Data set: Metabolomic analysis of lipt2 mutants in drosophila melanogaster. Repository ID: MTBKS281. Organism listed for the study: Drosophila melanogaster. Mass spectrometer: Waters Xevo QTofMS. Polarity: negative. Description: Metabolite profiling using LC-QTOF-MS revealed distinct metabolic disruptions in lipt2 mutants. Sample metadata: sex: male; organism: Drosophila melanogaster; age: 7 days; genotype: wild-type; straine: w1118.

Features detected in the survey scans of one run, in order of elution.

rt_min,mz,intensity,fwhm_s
4.66,128.963,1.7e1,6
4.66,221.843,3.0e0,9
4.68,120.926,6.1e0,10
4.69,94.923,7.1e0,5
4.69,161.928,5.1e0,3
4.69,88.012,3.0e0,3
4.70,155.868,5.6e0,5
4.70,125.043,3.0e0,4
4.71,96.970,7.1e0,10
4.71,346.023,3.0e0,5
4.72,142.015,1.3e1,9
4.72,168.837,1.1e1,6
4.72,216.920,3.0e0,8
4.75,160.934,2.3e1,6
4.75,199.800,8.1e0,5
4.75,257.813,5.7e0,6
4.76,160.936,2.8e1,26
4.76,181.069,1.5e1,7
4.76,219.043,7.1e0,7
4.76,336.965,6.1e0,4
4.78,202.987,2.8e1,9
4.78,74.940,1.1e1,10
4.78,102.959,6.1e0,5
4.78,104.950,3.0e0,4
4.79,200.096,2.1e1,8
4.79,144.969,1.2e1,8
4.79,223.006,3.0e0,4
4.80,155.864,7.1e0,4
4.80,61.018,4.1e0,4
4.80,73.030,3.0e0,6
4.82,60.014,4.1e0,6
4.82,214.947,3.0e0,4
4.82,133.044,3.0e0,2
4.83,184.986,1.6e1,7
4.83,168.840,1.0e1,6
4.83,114.052,4.1e0,6
4.84,200.093,1.6e1,3
4.84,94.927,7.1e0,8
4.84,434.946,3.0e0,6
4.85,306.075,1.2e1,4
